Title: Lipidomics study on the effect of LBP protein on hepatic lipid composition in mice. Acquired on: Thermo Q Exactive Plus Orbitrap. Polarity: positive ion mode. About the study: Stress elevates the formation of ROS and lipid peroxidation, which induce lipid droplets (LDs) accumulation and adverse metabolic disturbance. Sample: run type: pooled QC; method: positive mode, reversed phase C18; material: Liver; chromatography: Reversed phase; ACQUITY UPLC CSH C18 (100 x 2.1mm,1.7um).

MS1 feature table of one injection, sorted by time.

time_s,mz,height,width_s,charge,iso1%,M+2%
506,201.141,4.8e5,8,-,-,-
506,201.136,4.4e5,9,-,-,-
508,1210.818,6.4e6,6,1,87,41
508,790.534,4.2e6,8,1,70,-
508,719.574,2.7e6,6,1,54,-
508,391.286,4.2e5,23,-,-,-
509,890.579,6.4e6,6,1,54,14
509,904.595,4.0e6,8,1,49,-
509,613.522,3.7e6,6,1,37,-
509,873.550,2.5e6,9,1,55,-
509,1238.849,2.3e6,5,1,78,-
509,627.538,2.0e6,8,1,51,-
509,895.535,1.7e6,6,-,-,-
509,1215.774,1.4e6,5,1,74,-
509,887.568,1.2e6,8,1,46,-
509,1497.077,4.9e5,8,-,-,-
509,526.523,3.9e5,5,-,-,-
510,854.571,7.7e6,6,1,55,-
510,736.493,3.3e6,5,1,42,-
510,814.542,2.4e6,6,1,56,-
510,882.604,1.8e6,8,1,62,-
510,909.551,9.3e5,5,-,-,-
510,870.544,8.3e5,6,-,-,-
510,208.144,7.3e5,6,-,-,-
510,734.581,6.5e5,6,-,-,-
510,758.477,5.7e5,6,-,-,-
510,208.150,4.9e5,6,-,-,-
510,208.395,3.9e5,5,-,-,-
510,1548.096,3.8e5,6,-,-,-
511,816.595,1.1e6,6,1,54,-
511,1568.073,5.2e5,5,-,-,-
511,922.557,3.5e5,6,-,-,-
513,786.506,6.1e6,6,1,51,-
513,858.595,3.0e6,9,-,-,-
513,797.535,1.2e6,5,-,-,-
513,740.562,1.2e6,6,-,-,-
513,1528.044,5.9e5,5,-,-,-
513,802.481,4.4e5,5,-,-,-
514,776.526,5.0e6,8,1,47,-
514,339.291,4.9e6,6,1,19,-
514,760.492,3.6e6,7,1,46,-
514,816.554,3.6e6,6,1,48,-
514,792.582,3.3e6,6,1,47,-
514,775.553,2.0e6,6,1,32,-
514,1502.024,5.0e5,5,1,129,-
515,835.592,4.4e6,11,1,26,-
515,1494.060,1.4e6,7,1,77,50
515,1521.079,9.6e5,6,1,83,-
515,1542.055,7.4e5,7,1,76,-
515,860.609,6.9e5,9,-,-,-
515,916.593,6.3e5,5,-,-,-
515,611.544,4.0e5,5,-,-,-
515,639.539,3.8e5,6,-,-,-
517,1512.107,7.2e6,5,1,91,53
517,794.514,3.6e6,6,1,44,-
517,846.527,3.0e6,5,1,51,-
517,1535.092,2.1e6,5,-,-,-
517,822.603,1.8e6,6,1,54,-
517,1538.123,1.4e6,6,1,101,-
517,839.533,1.1e6,4,-,-,-
517,820.586,7.8e5,5,-,-,-
517,800.593,5.8e5,4,-,-,-
517,815.605,5.6e5,7,-,-,-
517,274.275,4.9e5,22,-,-,-
518,766.535,8.3e6,12,1,47,-
518,496.342,6.0e5,4,-,-,-
518,256.265,4.3e5,11,-,-,-
521,1635.123,4.9e6,8,-,-,-
521,1550.122,4.8e6,4,1,93,-
521,844.526,2.8e6,16,-,-,-
522,1588.137,4.2e6,9,1,83,57
522,1623.627,3.2e6,7,2,112,-
522,403.029,3.1e6,7,-,-,-
523,806.159,7.8e6,8,-,-,-
523,1570.091,3.8e6,8,1,80,-
523,403.280,3.7e6,5,-,-,-
523,806.965,3.4e6,8,-,-,-
524,403.295,2.0e6,5,-,-,-
524,403.044,1.9e6,6,-,-,-
524,202.393,1.6e6,7,-,-,-
525,1546.088,4.1e6,5,1,82,-
526,651.539,6.3e6,7,1,66,-
526,1576.137,2.8e6,6,-,-,-
528,269.212,1.1e6,12,-,-,-
529,790.540,6.5e6,7,-,-,-
530,208.150,1.0e7,6,2,15,-
530,208.394,7.9e6,7,-,-,-
530,208.401,5.3e6,6,-,-,-
530,1603.155,1.6e6,5,-,-,-
530,831.574,1.6e6,11,-,-,-
530,384.335,1.1e6,12,-,-,-
531,1535.159,9.2e6,5,1,91,47
531,870.544,4.0e6,5,1,59,-
531,282.280,1.2e6,13,-,-,-
531,768.555,9.4e5,8,-,-,-
532,792.594,8.9e6,6,1,45,-
532,369.353,6.1e6,8,1,30,-
532,1509.143,4.4e6,6,1,88,55
532,728.523,4.0e6,5,1,45,-
532,791.543,2.9e6,11,-,-,-
